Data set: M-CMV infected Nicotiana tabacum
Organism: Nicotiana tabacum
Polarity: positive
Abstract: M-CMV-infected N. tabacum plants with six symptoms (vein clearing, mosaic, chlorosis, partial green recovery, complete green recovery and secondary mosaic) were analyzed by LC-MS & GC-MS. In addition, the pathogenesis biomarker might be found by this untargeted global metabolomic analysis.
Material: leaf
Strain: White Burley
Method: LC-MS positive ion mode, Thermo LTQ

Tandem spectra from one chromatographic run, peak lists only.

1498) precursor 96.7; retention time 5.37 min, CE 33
95.9 100
96.9 25

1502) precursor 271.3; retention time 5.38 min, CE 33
147.1 38
159.1 28
161.0 30
173.2 31
177.3 25
187.1 48
189.1 24
201.2 62
215.1 100
229.3 41

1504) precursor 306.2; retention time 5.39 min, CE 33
229.1 9
231.3 8
259.3 8
261.2 8
269.2 11
271.3 80
273.3 12
287.4 41
288.2 54
289.3 100

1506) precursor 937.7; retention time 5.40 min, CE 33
347.4 2
405.2 3
497.5 6
519.5 8
659.6 81
660.6 23
681.5 100
682.5 29
775.8 9
776.7 3

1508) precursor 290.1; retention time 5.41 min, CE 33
133.0 5
135.1 5
161.1 6
215.3 7
231.1 31
232.2 5
245.3 10
271.3 100
272.3 17
273.2 9

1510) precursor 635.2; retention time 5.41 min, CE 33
329.4 100
616.7 4

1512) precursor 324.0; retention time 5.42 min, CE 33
100.0 27
239.1 18
287.4 20
288.3 45
290.8 20
291.5 17
305.4 93
306.3 100
307.2 21
308.6 23

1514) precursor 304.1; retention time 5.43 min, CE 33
111.0 2
199.0 19
271.4 2
285.5 3
286.8 100

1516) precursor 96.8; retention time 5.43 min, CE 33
95.7 100
96.9 21

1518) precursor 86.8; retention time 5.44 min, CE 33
86.0 8
86.9 100

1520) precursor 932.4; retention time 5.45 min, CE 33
287.0 100
313.4 12
335.4 10
573.6 23
591.6 41
593.5 22
653.5 44
654.6 15
862.6 9
913.6 8

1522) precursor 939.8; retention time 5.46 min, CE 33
519.5 5
520.5 3
659.7 53
660.6 38
661.7 9
681.6 100
682.6 75
683.6 18
775.7 7
776.7 8
